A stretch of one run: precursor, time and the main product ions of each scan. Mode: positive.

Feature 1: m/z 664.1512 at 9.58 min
117.0911, 72;
175.1279, 69;
209.1135, 61;
233.1767, 67;
311.2923, 70;
321.1714, 42;
331.2067, 44;
505.3206, 50;
525.3561, 46;
661.4942, 100

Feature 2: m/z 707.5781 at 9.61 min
149.1308, 14;
189.0864, 12;
283.2599, 14;
309.2833, 20;
399.2182, 18;
453.2990, 26;
454.3116, 11;
704.5452, 19;
705.5204, 13;
707.5749, 100

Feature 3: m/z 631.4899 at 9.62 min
283.2605, 36;
291.1882, 9;
307.1903, 16;
319.1874, 100;
320.1877, 15;
345.2009, 14;
347.2134, 11;
375.2426, 13;
629.4699, 19;
631.4810, 32

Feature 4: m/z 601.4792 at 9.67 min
151.0762, 9;
261.1475, 100;
262.1496, 15;
263.1612, 15;
295.1950, 7;
317.1711, 7;
343.2265, 16;
344.2303, 7;
401.2684, 6;
601.4792, 21

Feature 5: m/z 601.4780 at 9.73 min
145.1109, 11;
261.1463, 100;
262.1530, 24;
275.1608, 30;
277.0202, 12;
289.1861, 15;
313.1766, 12;
343.2258, 12;
459.4173, 15;
601.4775, 23

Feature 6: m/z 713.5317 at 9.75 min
123.0410, 8;
209.1126, 12;
235.1265, 9;
345.2406, 11;
399.2167, 15;
401.2293, 100;
402.2311, 33;
429.2461, 11;
711.5235, 18;
713.5320, 43

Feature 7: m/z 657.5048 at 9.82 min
295.1533, 7;
309.2728, 16;
315.1544, 7;
317.1725, 100;
318.1723, 22;
345.2003, 8;
345.2435, 9;
655.4999, 10;
655.5358, 13;
657.5047, 29

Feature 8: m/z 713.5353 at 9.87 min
123.1147, 7;
329.1702, 10;
359.1720, 6;
401.2305, 100;
402.2342, 19;
427.2449, 7;
456.3178, 7;
710.5471, 7;
711.5528, 11;
713.5327, 26

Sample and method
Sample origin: Homo sapiens
MS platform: maXis
Treatment: immunosuppressant therapy after organ transplant
Side: Left
Extract: methanol 100%
Method: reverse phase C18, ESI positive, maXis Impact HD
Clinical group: transplant recipients, chronic illness
Material: face skin swab
Time: lab visit
Dataset: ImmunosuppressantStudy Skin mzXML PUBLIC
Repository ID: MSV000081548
